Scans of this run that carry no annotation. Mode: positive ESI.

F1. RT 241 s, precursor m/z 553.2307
439.2130=0.047 | 535.2463=0.137 | 535.2773=1.000 | 536.2826=0.345 | 537.2897=0.061

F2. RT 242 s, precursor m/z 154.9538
153.9896=0.074 | 154.0012=0.199 | 154.0113=0.070 | 154.0520=0.034 | 154.0600=0.092 | 154.0707=0.177 | 154.0910=0.034 | 154.1194=0.078 | 154.1261=0.053 | 154.1583=0.141 | 154.9632=0.051 | 154.9899=1.000 | 155.0732=0.406 | 155.0845=0.129 | 155.1082=0.118 | 155.1211=0.044 | 155.1703=0.070

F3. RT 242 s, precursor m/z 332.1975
191.8392=0.035 | 208.8430=0.031 | 213.1497=1.000 | 214.1459=0.056 | 214.1545=0.051 | 217.1498=0.048 | 294.0660=0.031 | 295.1563=0.046

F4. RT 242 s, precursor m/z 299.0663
195.0633=0.492 | 213.0740=1.000 | 214.0789=0.044

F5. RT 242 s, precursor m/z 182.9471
155.0909=0.686 | 167.0174=1.000 | 168.0470=0.703

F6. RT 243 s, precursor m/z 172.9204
152.0607=0.045 | 155.0910=0.039 | 156.0813=0.032 | 158.0020=1.000 | 158.9575=0.054

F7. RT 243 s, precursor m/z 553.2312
223.0637=0.046 | 277.1425=0.048 | 301.1652=0.057 | 309.0089=0.039 | 342.9855=0.035 | 349.3997=0.042 | 399.0464=0.053 | 414.0663=0.048 | 454.0962=0.038 | 469.1086=0.042 | 469.1784=0.042 | 490.0630=0.059 | 535.2781=1.000 | 536.2556=0.060 | 537.2659=0.035 | 537.2860=0.078 | 543.7065=0.045 | 553.2368=0.131

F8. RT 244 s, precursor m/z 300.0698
195.0635=0.552 | 196.0666=0.082 | 213.0733=1.000 | 214.0768=0.138 | 217.9893=0.041 | 245.9712=0.118

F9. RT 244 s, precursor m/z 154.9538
153.9954=0.034 | 154.0720=0.094 | 154.0817=0.065 | 154.0893=0.064 | 154.1063=0.038 | 154.1230=0.120 | 154.1585=0.115 | 154.9893=1.000 | 155.0523=0.032 | 155.0636=0.145 | 155.0809=0.083 | 155.0888=0.034 | 155.1015=0.034 | 155.1075=0.133 | 155.1227=0.164 | 155.1581=0.084 | 155.1661=0.043

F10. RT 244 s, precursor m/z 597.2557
239.1866=0.031 | 270.9787=0.034 | 308.6825=0.034 | 481.7131=0.053 | 579.2563=0.053 | 579.3023=1.000 | 580.2911=0.059 | 580.3148=0.173 | 597.2522=0.036

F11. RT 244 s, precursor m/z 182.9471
153.0617=0.892 | 164.1161=0.811 | 166.9213=1.000 | 167.8626=0.865 | 169.9228=0.892 | 170.1320=0.784

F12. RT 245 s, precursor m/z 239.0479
155.9723=0.057 | 156.0118=0.502 | 156.9750=0.046 | 157.0209=0.056 | 169.0340=0.050 | 192.1121=0.034 | 196.9973=0.053 | 197.0059=0.101 | 197.9464=0.082 | 197.9762=0.034 | 198.0013=0.045 | 198.0094=0.033 | 199.0080=0.047 | 199.9319=0.058 | 200.0018=1.000 | 201.0079=0.119 | 220.1329=0.036 | 223.7841=0.044

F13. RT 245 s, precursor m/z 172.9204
152.0433=0.121 | 154.9861=0.071 | 157.0960=0.049 | 158.0018=1.000 | 158.0076=0.448 | 158.9624=0.098 | 159.0948=0.139 | 159.1009=0.106

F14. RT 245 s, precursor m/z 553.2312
169.0841=0.260 | 245.0471=0.250 | 262.0893=0.260 | 264.1639=0.354 | 298.1313=0.333 | 330.1501=0.250 | 394.2143=0.250 | 396.9972=0.521 | 424.0162=0.250 | 430.2646=0.219 | 444.0763=0.313 | 454.6642=0.240 | 493.5186=0.541 | 525.1671=0.583 | 535.2726=0.771 | 535.2991=1.000 | 537.0085=0.229 | 548.1534=0.271

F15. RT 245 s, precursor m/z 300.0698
172.8684=0.113 | 195.0628=0.081 | 204.9458=0.390 | 204.9555=0.091 | 206.9251=0.099 | 213.0748=0.259 | 214.0730=0.083 | 215.8646=0.202 | 217.8562=0.080 | 217.8669=0.142 | 217.9824=0.087 | 218.8646=0.079 | 219.9486=0.128 | 234.9941=0.117 | 240.1385=0.089 | 245.9708=1.000 | 254.9387=0.085 | 261.9220=0.093

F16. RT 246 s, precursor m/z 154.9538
152.0285=1.000

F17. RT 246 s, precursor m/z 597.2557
163.0784=0.052 | 177.0292=0.039 | 368.3649=0.039 | 437.1265=0.037 | 508.3385=0.038 | 537.2808=0.034 | 579.2562=0.033 | 579.3002=1.000 | 580.3066=0.306 | 580.3300=0.089 | 581.2842=0.046 | 581.3193=0.076

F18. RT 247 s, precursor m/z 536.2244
180.1066=0.747 | 187.0946=0.286 | 205.8651=0.428 | 250.0962=0.373 | 259.0804=0.395 | 281.0444=0.439 | 294.1529=0.308 | 372.1458=0.296 | 376.8053=0.352 | 415.8114=0.319 | 416.2429=0.311 | 425.9610=0.330 | 427.8876=0.692 | 444.1420=0.319 | 454.8206=0.308 | 458.2195=0.286 | 463.1982=1.000 | 499.2598=0.319

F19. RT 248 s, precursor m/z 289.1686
170.1540=1.000 | 171.1571=0.083 | 272.2590=0.032

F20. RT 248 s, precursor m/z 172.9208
155.0616=0.035 | 156.0322=0.057 | 156.9633=0.039 | 158.0026=1.000 | 158.0962=0.040 | 158.9715=0.045 | 162.1230=0.047

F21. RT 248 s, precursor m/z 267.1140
175.0405=0.243 | 183.9659=0.211 | 184.0304=1.000 | 185.8841=0.211 | 195.9253=0.201 | 208.0076=0.211 | 210.9999=0.406 | 226.0395=0.450 | 226.0671=0.387 | 227.0315=0.196 | 228.0345=0.445 | 228.2280=0.441 | 229.0187=0.409 | 229.0708=0.211 | 230.0220=0.240 | 249.1163=0.191 | 253.1508=0.264 | 267.1134=0.343

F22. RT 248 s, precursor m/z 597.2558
189.0992=0.066 | 250.0533=0.077 | 363.9686=0.053 | 371.9857=0.046 | 375.8803=0.047 | 437.9317=0.044 | 440.0089=0.060 | 478.6682=0.046 | 518.2790=0.068 | 519.1901=0.066 | 538.2833=0.058 | 541.5820=0.062 | 551.2784=0.047 | 579.2701=0.201 | 579.3043=1.000 | 580.2246=0.064 | 580.3224=0.442 | 581.3077=0.047

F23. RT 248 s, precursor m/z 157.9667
156.9831=0.011 | 157.0051=0.009 | 157.0905=0.091 | 157.1039=0.048 | 158.0015=0.435 | 158.0219=0.015 | 158.0439=0.009 | 158.0495=0.015 | 158.0957=1.000 | 158.1177=0.009 | 158.1463=0.044 | 158.1551=0.121 | 158.1920=0.022 | 158.1999=0.024

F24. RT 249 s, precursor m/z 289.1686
170.1544=0.223 | 209.0392=0.047 | 209.0523=0.159 | 210.0522=0.048 | 211.0814=0.194 | 233.0189=0.045 | 252.1098=0.100 | 270.2437=1.000 | 271.2482=0.133

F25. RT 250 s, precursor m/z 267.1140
170.0586=0.256 | 184.0234=1.000 | 185.0177=0.260 | 185.0425=0.269 | 189.0531=0.336 | 209.0528=0.264 | 221.0693=0.537 | 225.0153=0.247 | 225.0261=0.232 | 225.1686=0.352 | 226.0647=0.239 | 226.1076=0.242 | 227.0581=0.683 | 227.0717=0.315 | 228.2346=0.281 | 230.1641=0.193 | 232.1007=0.357 | 251.1934=0.231

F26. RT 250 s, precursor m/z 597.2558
171.0845=0.283 | 199.1236=0.387 | 239.1500=0.283 | 255.0805=0.444 | 325.1033=0.359 | 326.2262=0.311 | 332.1817=0.396 | 334.1757=0.292 | 337.9228=0.292 | 353.1261=0.283 | 374.1334=0.359 | 390.1776=0.396 | 396.2397=0.472 | 476.0627=0.576 | 481.0857=0.283 | 549.6678=0.330 | 550.4820=1.000 | 579.2817=0.944

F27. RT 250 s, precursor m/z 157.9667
156.9923=0.009 | 157.0073=0.014 | 157.0145=0.018 | 157.0692=0.023 | 157.0858=0.067 | 157.0990=0.022 | 157.1071=0.028 | 157.9317=0.009 | 158.0037=0.448 | 158.0974=1.000 | 158.1197=0.026 | 158.1537=0.156 | 158.1933=0.023

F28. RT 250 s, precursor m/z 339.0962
153.0547=0.118 | 154.1238=0.035 | 187.0985=0.069 | 209.0807=0.285 | 235.1021=0.042 | 235.1145=0.175 | 235.1245=0.041 | 236.1156=0.036 | 237.1292=0.037 | 247.1597=0.040 | 251.1043=0.156 | 263.1060=0.207 | 279.1100=0.065 | 281.0728=0.051 | 301.0763=1.000 | 301.1382=0.068 | 301.1496=0.069 | 302.0795=0.112

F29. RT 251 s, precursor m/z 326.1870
215.1862=0.172 | 225.0217=0.270 | 243.0287=1.000 | 243.0414=0.435 | 244.0419=0.131 | 245.0340=0.138 | 246.8587=0.130 | 246.8690=0.193 | 251.2016=0.732 | 267.9004=0.097 | 280.2266=0.314 | 284.0609=0.133 | 285.1009=0.225 | 285.1143=0.118 | 285.1660=0.148 | 286.0627=0.128 | 286.1036=0.105 | 308.2234=0.182

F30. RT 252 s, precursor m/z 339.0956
153.0542=0.105 | 171.1464=0.081 | 187.0937=0.083 | 209.0793=0.303 | 235.1213=0.057 | 251.1057=0.076 | 263.1035=0.141 | 263.1172=0.045 | 281.0820=0.097 | 299.0583=0.048 | 301.0787=1.000 | 301.1216=0.054 | 301.1418=0.243 | 302.0789=0.061 | 324.1797=0.051

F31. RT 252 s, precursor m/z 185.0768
157.1044=0.689 | 167.0083=1.000

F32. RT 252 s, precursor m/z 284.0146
184.1702=1.000 | 185.1720=0.136 | 192.1325=0.042 | 201.0810=0.049 | 214.0160=0.047 | 226.0956=0.043 | 226.9302=0.039 | 242.0116=0.050 | 243.0224=0.086 | 243.0338=0.228 | 243.0968=0.059 | 244.0325=0.097 | 244.9363=0.042 | 245.8694=0.076 | 247.0735=0.063 | 247.0889=0.040 | 259.1121=0.039 | 270.2443=0.118

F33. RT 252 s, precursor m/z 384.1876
191.1858=0.556 | 204.1306=0.432 | 212.0160=0.346 | 266.1226=0.407 | 271.1432=0.432 | 279.9330=0.494 | 282.9886=0.407 | 306.1686=0.617 | 309.1184=0.358 | 315.8562=0.951 | 316.9509=0.420 | 324.1706=0.531 | 324.9968=0.568 | 326.8556=0.753 | 327.2148=1.000 | 338.1177=0.407 | 343.2419=0.482 | 376.0802=0.407

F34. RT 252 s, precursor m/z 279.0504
189.1639=0.345 | 195.9151=0.619 | 200.0018=0.838 | 201.0479=1.000 | 223.0766=0.363 | 236.9396=0.247 | 239.0932=0.381 | 240.9787=0.491 | 261.1481=0.259

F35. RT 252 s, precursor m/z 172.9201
155.0974=0.032 | 158.0041=1.000 | 159.0982=0.032

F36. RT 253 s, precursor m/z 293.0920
172.1065=0.154 | 191.9177=0.176 | 193.1084=0.209 | 212.0287=0.157 | 213.0215=0.127 | 213.0861=0.108 | 214.9124=0.115 | 217.8543=0.115 | 235.1131=1.000 | 235.1285=0.139 | 236.1183=0.286 | 237.0882=0.125 | 237.1478=0.157 | 250.1510=0.113 | 253.0182=0.108 | 253.1049=0.127 | 253.1195=0.198 | 253.8423=0.166

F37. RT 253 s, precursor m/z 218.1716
158.9628=0.360 | 176.9509=0.318 | 177.0126=0.520 | 177.1091=0.350 | 177.9622=0.280 | 178.1196=0.356 | 179.1263=0.257 | 179.9873=1.000 | 179.9978=0.304 | 180.0178=0.257 | 180.0726=0.601 | 180.9585=0.409 | 180.9708=0.263 | 180.9853=0.263 | 201.0677=0.428 | 201.1353=0.362 | 203.1489=0.251 | 205.9318=0.245

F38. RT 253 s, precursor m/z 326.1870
155.0273=0.076 | 215.1915=0.107 | 225.0212=0.136 | 243.0303=0.214 | 244.0619=0.093 | 244.8699=0.077 | 245.8071=0.064 | 246.8518=0.125 | 246.8663=0.368 | 247.9378=0.138 | 266.8854=0.151 | 267.8907=0.130 | 284.1000=0.064 | 285.0391=0.066 | 285.1061=1.000 | 285.1649=0.215 | 286.0906=0.062 | 326.1831=0.112

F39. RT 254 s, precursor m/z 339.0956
153.0557=0.051 | 169.0502=0.037 | 187.0927=0.046 | 187.1045=0.038 | 197.9626=0.039 | 209.0801=0.158 | 240.2317=0.037 | 240.2394=0.036 | 257.8567=0.036 | 279.1155=0.067 | 281.0823=0.871 | 282.0916=0.073 | 300.0964=0.033 | 301.0768=1.000 | 301.1334=0.047 | 302.0737=0.072 | 302.0840=0.110 | 321.3167=0.047

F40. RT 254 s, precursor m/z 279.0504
156.0101=0.302 | 195.9071=0.288 | 200.0009=0.595 | 201.0465=1.000 | 238.9742=0.466 | 239.0980=0.396 | 241.8830=0.342

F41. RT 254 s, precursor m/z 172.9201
156.0094=0.044 | 156.9745=0.038 | 157.1104=0.051 | 158.0033=1.000 | 158.9569=0.033 | 159.0036=0.037 | 159.1004=0.055 | 166.0785=0.033 | 170.1010=0.040

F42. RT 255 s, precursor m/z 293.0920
209.0478=0.330 | 211.0408=0.502 | 211.0580=0.315 | 213.0272=0.442 | 214.8872=0.322 | 214.9121=0.599 | 235.1165=1.000 | 237.0902=0.592 | 242.2555=0.420 | 251.1216=0.345 | 251.1804=0.307 | 251.9473=0.484 | 252.0213=0.367 | 254.0775=0.345 | 254.1054=0.952 | 255.2776=0.442 | 256.2623=0.507 | 268.1631=0.540

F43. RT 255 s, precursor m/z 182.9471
150.9444=0.541 | 153.0568=0.875 | 155.0856=0.889 | 160.9203=0.611 | 165.0937=0.750 | 166.0692=1.000

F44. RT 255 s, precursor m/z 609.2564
535.2728=1.000 | 536.2797=0.251 | 537.2880=0.072 | 563.3115=0.034 | 591.3021=0.229 | 592.3029=0.099

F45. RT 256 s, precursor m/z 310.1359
156.8837=0.068 | 199.0510=0.076 | 211.0350=0.212 | 211.0525=0.132 | 227.0422=0.402 | 229.0369=0.096 | 229.0551=0.379 | 230.8859=0.212 | 232.1222=0.089 | 233.1021=0.067 | 250.1311=0.625 | 251.1091=1.000 | 252.1099=0.088 | 253.0820=0.135 | 269.0394=0.092 | 270.0653=0.110 | 270.0799=0.135 | 276.2940=0.105

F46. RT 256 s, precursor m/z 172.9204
151.1078=0.031 | 154.1042=0.037 | 157.0723=0.037 | 157.0991=0.031 | 158.0027=1.000 | 158.0394=0.048 | 158.0586=0.060 | 164.9942=0.037

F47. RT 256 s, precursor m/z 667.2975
214.1357=0.505 | 278.8497=0.728 | 470.8602=0.639 | 475.3929=0.534 | 541.5135=0.549 | 562.4634=0.817 | 609.4006=0.475 | 611.0620=0.490 | 667.2916=1.000

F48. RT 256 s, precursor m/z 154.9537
153.9603=0.054 | 153.9966=0.299 | 154.0775=0.030 | 154.1162=0.068 | 154.1240=0.074 | 154.1310=0.041 | 154.1562=0.073 | 154.9891=1.000 | 155.0623=0.094 | 155.0771=0.205 | 155.0911=0.210 | 155.1066=0.099 | 155.1230=0.062 | 155.1290=0.046 | 155.1490=0.030 | 155.1601=0.031

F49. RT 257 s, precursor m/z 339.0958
175.0781=0.031 | 209.0724=0.047 | 215.1459=0.054 | 240.2296=0.039 | 245.1532=0.041 | 251.1138=0.074 | 259.1308=0.040 | 279.0988=0.042 | 281.0792=0.061 | 296.2300=0.064 | 301.0742=1.000 | 301.1292=0.049 | 301.1464=0.135 | 302.0715=0.063 | 302.0924=0.064

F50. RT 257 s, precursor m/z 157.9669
155.0801=1.000

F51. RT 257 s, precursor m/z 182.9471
155.0991=1.000 | 165.0530=0.344 | 165.1647=0.453 | 169.1279=0.383

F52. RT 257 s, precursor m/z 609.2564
212.1129=0.118 | 247.1391=0.131 | 345.0433=0.144 | 361.9412=0.089 | 367.8279=0.177 | 427.2317=0.102 | 446.8136=0.111 | 455.0432=0.125 | 503.2296=0.085 | 505.8649=0.092 | 519.4603=0.092 | 521.7302=0.131 | 535.2849=1.000 | 537.2788=0.089 | 542.6235=0.128 | 543.7064=0.115 | 591.3084=0.459 | 592.3269=0.098

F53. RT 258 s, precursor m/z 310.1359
197.1323=0.465 | 209.0117=0.260 | 225.8598=0.260 | 227.0414=0.307 | 229.9802=0.348 | 230.8880=0.266 | 235.0456=0.314 | 238.8655=0.246 | 246.9457=0.342 | 251.1095=0.616 | 266.1528=0.348 | 267.8404=0.253 | 268.9166=0.307 | 269.8211=0.253 | 269.9149=0.260 | 270.0345=0.262 | 293.1058=0.267 | 310.1380=1.000

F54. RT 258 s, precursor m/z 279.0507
195.9141=0.279 | 200.0020=1.000 | 201.0465=0.859 | 241.8828=0.329 | 261.1523=0.270

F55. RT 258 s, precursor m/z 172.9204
154.0412=0.035 | 154.9704=0.030 | 156.1402=0.074 | 158.0022=1.000 | 158.9605=0.035 | 159.1202=0.063 | 162.1038=0.033 | 163.9266=0.033 | 165.8663=0.037

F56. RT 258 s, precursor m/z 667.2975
348.1552=0.139 | 353.2007=0.119 | 397.1966=0.119 | 457.9297=0.174 | 489.9936=0.224 | 493.1492=0.224 | 517.7162=0.119 | 539.1008=0.139 | 545.0756=0.149 | 545.8107=0.119 | 555.6457=0.179 | 571.8348=0.129 | 595.2726=1.000 | 595.3287=0.119 | 622.8472=0.129 | 649.3465=0.134 | 651.3862=0.194 | 659.3272=0.134

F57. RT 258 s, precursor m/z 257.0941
155.0013=0.456 | 159.0242=0.367 | 160.0531=0.734 | 173.0114=0.544 | 173.1714=0.544 | 174.9705=0.506 | 177.9602=1.000 | 202.0780=0.367 | 217.0006=0.763 | 217.1429=0.392 | 217.9597=0.987 | 218.1236=0.443 | 218.9394=0.633 | 219.0219=0.646 | 219.0601=0.835 | 220.1163=0.430 | 239.8388=0.468 | 250.1787=0.456

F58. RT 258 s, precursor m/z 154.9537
153.9876=0.039 | 153.9977=0.127 | 154.0182=0.029 | 154.0322=0.037 | 154.0703=0.042 | 154.1229=0.147 | 154.9678=0.032 | 154.9905=1.000 | 154.9972=0.427 | 155.0489=0.032 | 155.0853=0.049 | 155.0929=0.038 | 155.1044=0.083 | 155.1175=0.081 | 155.1571=0.062 | 155.1805=0.025

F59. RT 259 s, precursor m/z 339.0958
154.1581=0.031 | 211.0531=0.046 | 240.2402=0.033 | 250.9060=0.106 | 252.1038=0.033 | 260.8761=0.034 | 261.1008=0.050 | 281.0454=0.034 | 281.0727=0.104 | 281.0865=0.183 | 281.1595=0.036 | 282.0819=0.041 | 293.0822=0.060 | 301.0706=1.000 | 301.0833=0.632 | 301.1377=0.271 | 302.0801=0.376 | 321.3106=0.045

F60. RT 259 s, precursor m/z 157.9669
157.0713=0.011 | 157.0810=0.042 | 157.0956=0.057 | 157.1044=0.060 | 158.0020=0.796 | 158.0965=1.000 | 158.1543=0.110 | 158.1950=0.010

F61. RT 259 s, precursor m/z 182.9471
165.9798=1.000

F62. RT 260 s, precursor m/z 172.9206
158.0026=1.000 | 158.0587=0.033 | 159.1082=0.066 | 168.0669=0.067

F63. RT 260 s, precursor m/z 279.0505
156.0139=0.307 | 195.9144=0.725 | 200.0004=0.786 | 201.0076=0.315 | 201.0458=1.000 | 221.0967=0.208 | 223.1145=0.317 | 238.9788=0.519 | 239.0880=0.210 | 240.9767=0.274 | 261.1374=0.219

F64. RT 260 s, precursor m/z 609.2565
535.2762=1.000 | 536.2790=0.240 | 537.2771=0.039 | 591.2846=0.047 | 591.3105=0.115 | 592.3077=0.054 | 593.3112=0.034

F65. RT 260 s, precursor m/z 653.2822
374.3033=0.031 | 579.3021=1.000 | 580.2882=0.072 | 580.3074=0.176 | 580.3287=0.062 | 581.3182=0.103 | 597.3015=0.038 | 607.3074=0.032 | 607.3408=0.061 | 607.3591=0.033 | 635.3268=0.303 | 636.3278=0.071

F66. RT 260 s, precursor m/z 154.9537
153.9581=0.048 | 153.9971=0.263 | 154.0182=0.045 | 154.0568=0.045 | 154.0673=0.162 | 154.0893=0.045 | 154.1125=0.050 | 154.1252=0.102 | 154.9663=0.093 | 154.9910=1.000 | 155.0251=0.052 | 155.0707=0.256 | 155.0847=0.100 | 155.0964=0.041 | 155.1066=0.091 | 155.1156=0.101 | 155.1397=0.048 | 155.1494=0.127

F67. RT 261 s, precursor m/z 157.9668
157.0051=0.009 | 157.0204=0.009 | 157.0338=0.012 | 157.0466=0.014 | 157.0596=0.011 | 157.0820=0.067 | 157.1051=0.067 | 157.1137=0.016 | 157.9940=0.097 | 158.0027=0.465 | 158.0960=1.000 | 158.1187=0.019 | 158.1496=0.098 | 158.1572=0.025 | 158.1901=0.012

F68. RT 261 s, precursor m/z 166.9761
149.9879=0.332 | 150.1432=0.688 | 150.1521=0.739 | 150.9945=0.154 | 151.0362=0.399 | 155.9721=1.000 | 155.9822=0.207 | 166.9771=0.638

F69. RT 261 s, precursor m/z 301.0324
180.9670=0.647 | 209.1053=0.868 | 218.8636=0.647 | 219.8641=0.662 | 219.9466=0.883 | 220.8593=0.618 | 221.8755=0.632 | 238.0491=0.897 | 239.0672=0.677 | 242.9937=0.809 | 246.1000=0.618 | 260.8998=0.692 | 261.0698=0.912 | 261.1053=1.000 | 262.8564=0.839 | 265.0786=0.750 | 282.2031=0.824 | 283.2883=0.662

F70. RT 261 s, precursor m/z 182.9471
155.0497=1.000 | 165.0899=0.293

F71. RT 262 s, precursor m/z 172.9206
154.1228=0.036 | 158.0023=1.000 | 158.9675=0.045 | 159.0018=0.067 | 160.0868=0.047 | 169.1435=0.062

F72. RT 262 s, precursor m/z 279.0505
195.9124=0.332 | 200.0009=0.354 | 201.0481=0.985 | 221.0888=0.438 | 221.0970=1.000 | 223.1125=0.579 | 238.0587=0.254 | 238.9780=0.313 | 238.9906=0.218 | 239.0862=0.331 | 240.9805=0.265 | 241.8870=0.395

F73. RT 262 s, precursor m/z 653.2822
262.3170=0.034 | 453.8148=0.032 | 492.2943=0.033 | 579.3071=1.000 | 580.3134=0.181 | 581.3211=0.035 | 607.3284=0.061 | 635.3226=0.131 | 635.3442=0.105 | 636.3259=0.046 | 637.3303=0.031 | 639.9391=0.040 | 647.8515=0.031

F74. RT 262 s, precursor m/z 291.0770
163.0809=0.205 | 166.0559=0.114 | 203.0081=0.192 | 207.8342=0.200 | 210.0949=0.125 | 213.0276=0.155 | 217.8600=0.134 | 230.9201=0.261 | 233.0976=1.000 | 235.1075=0.367 | 245.1051=0.360 | 250.0517=0.167 | 250.9807=0.133 | 252.0841=0.128 | 253.8349=0.146 | 254.1132=0.155 | 272.1852=0.122 | 275.1300=0.128

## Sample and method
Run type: blank
Method: UPLC-QTOF DDA MS/MS, 1 uL injection
Dataset: Zostera 171106 CDWpeak 150-1200mz
Accession: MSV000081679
